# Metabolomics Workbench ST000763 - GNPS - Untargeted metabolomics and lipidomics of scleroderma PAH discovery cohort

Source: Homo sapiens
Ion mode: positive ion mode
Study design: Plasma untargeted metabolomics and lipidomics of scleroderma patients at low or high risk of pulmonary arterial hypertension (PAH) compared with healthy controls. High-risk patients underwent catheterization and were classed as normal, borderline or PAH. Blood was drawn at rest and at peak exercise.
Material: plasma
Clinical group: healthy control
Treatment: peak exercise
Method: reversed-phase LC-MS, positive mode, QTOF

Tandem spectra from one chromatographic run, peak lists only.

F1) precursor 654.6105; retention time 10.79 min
#Mass	RelativeIntensity
147.119	39
243.208	45
257.226	32
367.337	127
369.351	999
381.356	80

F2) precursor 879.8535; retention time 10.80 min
#Mass	RelativeIntensity
552.506	30
577.520	432
578.522	962
579.535	507
580.538	999
605.550	444
606.553	957
862.792	34

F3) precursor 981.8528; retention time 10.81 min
#Mass	RelativeIntensity
133.102	15
203.183	15
281.052	13
287.250	22
599.477	19
600.495	26
625.530	58
625.560	13
628.532	13
633.601	20
659.605	107
660.596	150
680.548	14
682.586	28
684.581	7
684.610	21
937.847	16
964.723	107
964.752	65
964.815	41
964.850	16
981.867	999

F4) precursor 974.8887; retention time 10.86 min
#Mass	RelativeIntensity
88.113	25
100.115	50
369.350	21
603.514	16
603.538	16
605.477	11
605.558	32
674.603	46
677.539	40
872.776	129
873.715	19
873.756	123
873.786	105
914.721	27
936.783	20
957.796	41
974.899	999

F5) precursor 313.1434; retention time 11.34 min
#Mass	RelativeIntensity
91.056	789
105.030	77
149.024	999
187.031	54
205.087	263
239.061	31
269.033	169
313.145	404

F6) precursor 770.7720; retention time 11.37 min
#Mass	RelativeIntensity
184.074	65
447.496	96
473.508	37
475.523	122
753.747	787
770.775	999

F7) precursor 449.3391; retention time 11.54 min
#Mass	RelativeIntensity
59.063	451
88.112	27
265.168	24
328.959	27
366.205	133
449.340	999

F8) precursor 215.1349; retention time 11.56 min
#Mass	RelativeIntensity
69.963	124
71.943	71
89.038	32
113.951	999
131.081	80
131.961	119
141.956	31
154.977	708
155.117	34
155.999	42
173.092	42
173.127	164
174.010	106
198.130	41

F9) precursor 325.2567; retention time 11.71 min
#Mass	RelativeIntensity
84.083	95
88.113	999
127.087	52
181.061	50
196.144	55
199.138	30
208.167	59
222.975	53
223.107	235
224.110	70
224.137	72
224.182	37
238.155	193
242.187	175
264.988	273
266.147	41
266.186	76
283.164	60
283.176	78
308.160	75

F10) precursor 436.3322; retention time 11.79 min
#Mass	RelativeIntensity
84.081	69
88.113	222
100.117	32
149.023	999
167.033	77
213.932	39
263.051	157
271.976	266
279.157	45
287.895	55
297.909	56
309.231	57
314.934	38
332.035	147
353.175	243
353.193	61
353.209	223
375.975	84
391.283	905
419.322	176

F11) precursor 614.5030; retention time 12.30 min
#Mass	RelativeIntensity
83.087	32
100.113	999
252.983	75
267.000	111
281.014	355
295.031	140
309.045	124
489.055	49
549.328	159
551.298	36
563.345	473
579.379	509
579.533	37
597.387	230
597.455	155

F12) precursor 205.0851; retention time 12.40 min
#Mass	RelativeIntensity
63.933	84
78.955	138
85.001	61
85.946	51
86.948	31
103.005	34
103.955	34
119.978	255
122.942	368
127.956	519
128.957	502
145.052	40
145.966	80
146.912	114
150.950	54
163.969	999
169.967	721
170.968	731
186.994	386
187.993	645

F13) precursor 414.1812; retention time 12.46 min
#Mass	RelativeIntensity
88.077	59
88.113	999
102.129	81
301.142	36
302.146	56
353.940	80
378.917	198
414.184	235

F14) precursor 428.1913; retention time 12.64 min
#Mass	RelativeIntensity
83.087	127
88.077	81
88.115	999
100.114	748
102.129	992
128.953	84
238.966	89
240.974	115
263.977	127
298.944	142
323.950	148
323.965	89
327.018	89
338.860	318
345.980	138
356.867	78
367.921	95
367.947	102
367.973	110
367.998	71
411.172	83
428.195	527

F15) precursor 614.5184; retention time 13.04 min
#Mass	RelativeIntensity
83.087	12
100.113	213
252.986	13
266.998	20
281.014	68
295.031	34
309.042	16
309.080	8
415.249	7
489.057	9
549.331	25
563.343	103
579.375	112
579.525	16
597.378	21
597.401	13
597.446	19
614.516	999

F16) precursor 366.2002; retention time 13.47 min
#Mass	RelativeIntensity
88.113	365
201.046	141
223.107	53
279.093	999
324.190	36
366.201	315

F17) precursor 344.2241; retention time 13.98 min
#Mass	RelativeIntensity
98.985	202
152.063	35
153.070	33
174.993	157
215.024	67
233.036	33
250.999	163
251.046	43
327.008	400
327.078	999
327.202	61
344.227	67

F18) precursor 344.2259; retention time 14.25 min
#Mass	RelativeIntensity
98.985	168
152.061	35
174.992	148
215.026	61
251.000	149
251.046	33
327.009	356
327.079	999
327.202	62
344.231	54

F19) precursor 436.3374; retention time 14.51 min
#Mass	RelativeIntensity
88.113	79
100.114	24
149.023	411
167.034	78
205.009	26
263.053	146
270.142	30
271.977	198
279.160	80
296.913	41
315.925	43
337.191	22
348.031	101
353.181	96
353.225	73
357.949	34
375.969	23
376.039	105
391.282	405
392.017	48
419.322	49
436.341	999

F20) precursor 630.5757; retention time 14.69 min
#Mass	RelativeIntensity
83.087	9
100.113	300
239.085	32
552.303	60
570.284	61
570.318	184
630.580	999

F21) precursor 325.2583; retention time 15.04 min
#Mass	RelativeIntensity
84.081	84
88.114	999
127.086	62
139.010	31
196.145	68
208.170	66
220.967	58
221.010	48
222.979	131
223.108	311
223.977	39
224.105	175
238.153	256
242.145	76
242.187	142
264.938	32
264.989	223
265.014	42
266.186	48
280.963	33
283.160	153
325.261	769

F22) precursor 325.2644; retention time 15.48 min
#Mass	RelativeIntensity
84.082	100
88.114	999
127.087	81
139.012	60
154.088	51
181.063	138
208.167	49
220.971	66
222.980	51
223.105	265
224.108	97
224.180	41
238.154	168
240.171	42
242.185	127
264.991	283
266.157	45
266.185	78
283.132	46
283.170	69
283.182	57
325.263	849

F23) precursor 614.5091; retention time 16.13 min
#Mass	RelativeIntensity
83.087	16
100.113	238
224.951	9
252.981	16
266.999	16
281.014	72
295.028	28
309.045	16
309.082	10
549.331	16
551.297	8
563.343	72
579.371	85
579.536	18
597.383	27
597.466	15
614.514	999

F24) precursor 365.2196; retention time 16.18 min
#Mass	RelativeIntensity
128.954	153
185.037	138
203.045	312
222.124	310
238.975	182
239.070	130
244.913	282
244.941	132
263.016	465
264.138	219
278.186	197
281.205	207
286.930	267
304.854	157
304.925	137
304.936	147
305.040	137
320.978	655
321.048	201
323.203	233
346.943	188
365.224	999

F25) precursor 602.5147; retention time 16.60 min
#Mass	RelativeIntensity
88.077	319
88.113	999

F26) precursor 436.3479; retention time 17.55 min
#Mass	RelativeIntensity
71.088	54
88.114	82
100.114	78
102.129	84
149.024	489
167.032	69
213.937	64
251.145	70
263.057	103
271.980	173
279.154	179
297.915	67
315.929	78
332.008	80
349.188	55
353.181	193
353.207	147
376.026	57
378.240	57
391.284	613
419.318	135
436.344	999

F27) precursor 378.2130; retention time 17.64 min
#Mass	RelativeIntensity
100.113	197
187.033	32
201.046	112
255.982	33
256.966	130
257.967	170
279.094	999
295.177	54
297.011	36
317.906	36
378.209	204

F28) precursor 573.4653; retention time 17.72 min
#Mass	RelativeIntensity
59.064	243
252.978	19
573.465	999

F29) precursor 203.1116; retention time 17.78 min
#Mass	RelativeIntensity
62.987	70
71.953	75
82.998	882
98.099	308
101.009	639
101.951	276
101.983	149
102.131	67
102.958	143
111.003	62
128.960	67
143.015	141
143.032	150
143.056	999
161.109	75
161.968	226
162.006	113
162.029	103
162.036	113
180.044	89
190.037	163
203.114	548

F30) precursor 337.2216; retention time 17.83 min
#Mass	RelativeIntensity
59.064	82
84.084	119
88.117	40
100.112	100
128.953	85
152.050	40
194.095	97
201.047	50
216.862	51
216.948	257
236.139	153
238.155	173
240.907	31
254.110	48
254.153	310
254.190	32
276.917	50
276.953	42
279.095	246
295.142	77
295.200	34
337.224	999

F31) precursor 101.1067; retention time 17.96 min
#Mass	RelativeIntensity
55.056	415
56.061	756
59.063	608
84.090	999

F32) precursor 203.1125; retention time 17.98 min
#Mass	RelativeIntensity
83.000	999
100.969	39
101.008	900
101.954	197
128.955	88
143.023	419
143.054	838
203.111	518

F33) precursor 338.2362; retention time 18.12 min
#Mass	RelativeIntensity
83.088	119
84.083	196
100.113	625
151.076	41
152.044	55
170.091	44
194.094	78
197.100	125
215.959	49
216.949	49
237.136	69
238.150	69
239.142	247
251.150	71
253.164	142
254.186	107
255.139	131
264.140	54
296.138	77
296.211	224
303.165	162
338.240	999

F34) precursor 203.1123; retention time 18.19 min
#Mass	RelativeIntensity
62.931	48
82.998	999
101.006	495
101.951	127
101.974	41
111.005	127
128.953	149
142.967	96
143.012	48
143.022	349
143.055	782
155.079	50
185.092	192
203.112	237

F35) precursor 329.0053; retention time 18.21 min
#Mass	RelativeIntensity
80.974	52
98.985	833
162.924	31
174.992	334
176.986	170
240.870	30
251.002	229
252.998	382
268.951	47
284.847	65
329.004	999

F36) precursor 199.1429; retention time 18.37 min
#Mass	RelativeIntensity
54.989	106
56.971	81
57.936	86
85.940	57
97.991	163
98.962	188
98.976	844
113.984	65
115.049	79
116.950	149
129.099	87
138.966	263
139.087	101
140.003	144
156.965	61
157.099	283
157.136	122
157.973	917
158.012	568
180.981	213
181.015	62
199.144	999

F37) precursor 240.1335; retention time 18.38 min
#Mass	RelativeIntensity
84.084	71
85.042	193
89.060	29
114.028	25
127.086	419
138.967	68
139.002	37
139.082	18
149.026	57
156.080	58
157.100	49
158.017	19
164.076	50
177.055	21
180.976	232
181.001	83
198.091	71
198.138	33
222.158	23
223.070	23
223.114	69
240.136	999

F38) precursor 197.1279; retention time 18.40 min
#Mass	RelativeIntensity
69.966	77
80.950	83
113.030	214
113.037	579
113.072	49
113.952	98
114.949	98
137.903	121
138.053	54
141.086	55
141.101	82
152.924	50
152.935	85
155.084	386
155.116	86
155.973	107
169.892	120
197.127	999

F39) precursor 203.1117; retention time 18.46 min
#Mass	RelativeIntensity
83.000	838
84.003	39
101.008	722
101.953	85
101.975	64
102.089	43
119.024	35
125.026	35
128.955	60
143.018	164
143.030	51
143.054	999
161.099	81
186.114	43
203.112	347

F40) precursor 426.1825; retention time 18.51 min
#Mass	RelativeIntensity
55.061	45
83.084	72
100.112	999
172.976	50
173.985	45
216.964	76
280.960	69
327.288	75
363.956	53
365.905	33
365.979	66
385.154	68
426.178	392

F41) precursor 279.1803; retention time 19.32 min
#Mass	RelativeIntensity
98.976	999
149.023	216
158.996	644
159.032	537
201.046	306
219.017	89
219.054	219
219.090	137
